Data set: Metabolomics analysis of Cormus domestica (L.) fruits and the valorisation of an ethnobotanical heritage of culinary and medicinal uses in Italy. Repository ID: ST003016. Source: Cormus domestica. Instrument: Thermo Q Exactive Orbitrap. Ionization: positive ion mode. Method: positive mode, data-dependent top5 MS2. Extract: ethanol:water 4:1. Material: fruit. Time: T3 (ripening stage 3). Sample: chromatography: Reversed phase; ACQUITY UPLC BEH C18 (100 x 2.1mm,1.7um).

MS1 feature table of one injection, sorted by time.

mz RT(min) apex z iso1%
243.0860 0.49 2.0e6 - -
132.0653 0.49 1.9e6 - -
273.0969 0.49 1.7e6 - -
296.0976 0.49 1.5e6 - -
173.0447 0.49 1.5e6 - -
123.0651 0.49 1.4e6 - -
100.0756 0.49 1.2e6 - -
139.0388 0.50 6.4e6 1 10
218.1021 0.50 6.3e6 - -
227.0582 0.50 6.1e6 - -
162.0758 0.50 5.0e6 - -
219.0973 0.50 4.8e6 - -
192.0864 0.50 4.8e6 - -
102.1276 0.50 4.6e6 - -
187.1076 0.50 4.3e6 - -
175.1077 0.50 4.2e6 - -
173.0920 0.50 4.1e6 - -
234.0969 0.50 4.0e6 - -
220.1177 0.50 3.9e6 - -
219.1336 0.50 3.9e6 - -
123.0439 0.50 3.9e6 - -
504.1921 0.50 3.8e6 - -
178.0708 0.50 3.5e6 - -
220.0813 0.50 3.5e6 - -
350.1444 0.50 3.3e6 - -
195.0649 0.50 3.3e6 - -
162.1123 0.50 3.1e6 - -
82.0650 0.50 3.0e6 - -
235.0812 0.50 2.9e6 - -
171.0649 0.50 2.9e6 - -
139.0500 0.50 2.9e6 - -
224.1125 0.50 2.9e6 - -
243.0497 0.50 2.8e6 - -
225.0155 0.50 2.8e6 - -
280.1026 0.50 2.6e6 - -
291.0473 0.50 2.6e6 - -
125.0596 0.50 2.4e6 - -
178.1072 0.50 2.1e6 - -
216.0865 0.50 2.0e6 - -
172.0966 0.50 2.0e6 - -
142.0862 0.50 1.9e6 - -
173.0556 0.50 1.8e6 - -
158.0811 0.50 1.8e6 - -
114.0548 0.50 1.7e6 - -
236.1126 0.50 1.6e6 - -
132.1018 0.50 1.6e6 - -
137.0596 0.50 1.6e6 - -
190.0709 0.50 1.6e6 - -
460.2023 0.50 1.6e6 - -
213.0753 0.50 1.6e6 - -
243.0263 0.50 1.5e6 - -
119.0338 0.50 1.5e6 - -
337.0756 0.50 1.5e6 - -
231.0264 0.50 1.5e6 - -
107.0491 0.50 1.4e6 - -
189.0514 0.50 1.3e6 - -
250.1282 0.50 1.3e6 - -
155.0338 0.50 1.3e6 - -
200.0916 0.50 1.3e6 - -
293.0985 0.50 1.2e6 - -
74.0235 0.50 1.1e6 - -
208.0814 0.50 1.1e6 - -
95.0490 0.50 1.0e6 - -
221.0649 0.50 8.6e5 - -
113.0344 0.51 5.6e6 - -
385.1315 0.51 5.3e6 - -
280.1389 0.51 4.8e6 - -
189.1231 0.51 4.3e6 - -
300.1652 0.51 4.0e6 - -
131.0701 0.51 3.9e6 - -
71.0490 0.51 3.9e6 - -
135.0650 0.51 3.8e6 - -
153.0544 0.51 3.8e6 - -
246.1446 0.51 3.3e6 - -
387.1472 0.51 3.3e6 - -
305.0847 0.51 2.9e6 - -
195.0052 0.51 2.9e6 - -
284.0987 0.51 2.6e6 - -
197.1017 0.51 2.4e6 - -
70.0368 0.51 2.3e6 - -
189.0753 0.51 2.2e6 - -
202.0707 0.51 2.1e6 - -
262.1285 0.51 2.0e6 - -
207.0861 0.51 1.9e6 - -
112.9997 0.51 1.8e6 - -
245.0765 0.51 1.8e6 - -
292.0916 0.51 1.6e6 - -
671.2001 0.51 1.4e6 - -
197.0807 0.51 1.3e6 - -
529.1730 0.51 1.2e6 - -
187.0712 0.51 1.0e6 - -
362.1658 0.51 7.3e5 - -
121.0283 0.51 6.5e5 - -
527.1580 0.53 6.0e6 1 24
228.1439 0.53 4.3e6 - -
200.1126 0.53 4.2e6 - -
105.0545 0.53 3.5e6 - -
291.0837 0.53 2.6e6 - -
173.0809 0.53 2.6e6 - -
522.2026 0.53 2.5e6 - -
274.0919 0.53 2.3e6 - -
143.0701 0.53 2.3e6 - -
195.0862 0.53 2.1e6 - -
291.0689 0.53 2.0e6 - -
141.0180 0.53 1.9e6 - -
131.0103 0.53 1.9e6 - -
155.0701 0.53 1.8e6 - -
89.0596 0.53 1.7e6 - -
145.0447 0.53 1.5e6 - -
121.0646 0.53 1.4e6 - -
149.0806 0.53 1.3e6 - -
414.0450 0.53 1.1e6 - -
290.0758 0.54 5.0e6 - -
131.0337 0.54 3.3e6 - -
212.1125 0.54 3.0e6 - -
71.0126 0.54 1.9e6 - -
395.1156 0.54 1.5e6 - -
191.0913 0.54 1.4e6 - -
228.1074 0.54 1.2e6 - -
200.0438 0.54 1.1e6 - -
253.0914 0.54 9.2e5 - -
125.0232 0.55 6.0e6 - -
230.9900 0.55 3.4e6 - -
395.0792 0.55 2.4e6 - -
368.0033 0.55 2.3e6 - -
481.1160 0.55 1.7e6 - -
117.0228 0.55 1.6e6 - -
256.1021 0.55 1.5e6 - -
414.1602 0.55 1.3e6 - -
196.0815 0.55 1.0e6 - -
369.0114 0.55 9.5e5 - -
296.0577 0.55 9.3e5 - -
97.0316 0.55 6.9e5 - -
149.0233 0.55 5.9e5 - -
330.1392 0.56 3.0e6 - -
316.1236 0.56 2.5e6 - -
191.0547 0.56 2.4e6 - -
159.0286 0.56 2.4e6 - -
244.0337 0.56 1.9e6 - -
256.1388 0.56 1.4e6 - -
344.1547 0.56 1.2e6 - -
197.1283 0.56 1.2e6 - -
211.1439 0.56 1.0e6 - -
377.0052 0.56 9.0e5 - -
267.0546 0.56 8.9e5 - -
173.0416 0.56 6.0e5 - -
152.0551 0.57 3.9e6 1 14
293.0082 0.57 3.6e6 - -
306.9970 0.57 2.1e6 - -
177.0230 0.57 2.1e6 - -
324.9696 0.57 2.0e6 - -
330.9634 0.57 1.9e6 - -
187.0573 0.57 1.9e6 - -
172.9845 0.57 1.8e6 - -
189.0758 0.57 1.4e6 - -
176.1280 0.57 1.1e6 - -
117.0181 0.57 1.0e6 - -
231.0473 0.57 1.0e6 - -
300.1287 0.57 1.0e6 - -
345.0788 0.57 9.8e5 - -
344.9928 0.57 9.6e5 - -
340.1237 0.57 8.6e5 - -
359.0085 0.57 7.8e5 - -
136.0756 0.57 7.4e5 - -
312.1287 0.57 7.3e5 - -
340.1600 0.57 6.5e5 - -
321.9616 0.59 6.6e6 - -
154.0020 0.59 4.1e6 - -
322.9698 0.59 3.6e6 - -
238.0918 0.59 3.4e6 - -
135.0286 0.59 3.3e6 - -
219.0835 0.59 3.2e6 - -
312.9667 0.59 1.9e6 - -
277.9718 0.59 1.8e6 - -
221.0127 0.59 1.8e6 - -
379.9669 0.59 1.6e6 - -
291.0195 0.59 1.6e6 - -
332.9602 0.59 9.9e5 - -
328.1599 0.59 9.7e5 - -
329.9640 0.59 8.5e5 - -
441.0184 0.59 6.8e5 - -
235.0286 0.59 6.4e5 - -
268.1389 0.59 6.1e5 - -
233.0420 0.59 5.9e5 - -
334.9587 0.59 5.9e5 - -
326.9651 0.59 5.6e5 - -
224.1278 0.59 5.5e5 - -
112.0392 0.59 5.2e5 - -
238.1282 0.60 4.5e6 - -
182.0811 0.60 4.0e6 - -
240.1438 0.60 2.4e6 - -
152.0471 0.60 1.6e6 - -
310.1494 0.60 1.5e6 - -
183.0048 0.60 1.3e6 - -
303.0685 0.60 9.2e5 - -
250.0920 0.60 8.3e5 - -
242.9476 0.60 6.0e5 - -
351.0131 0.60 5.6e5 - -
270.1545 0.60 5.4e5 - -
241.9479 0.60 5.1e5 - -
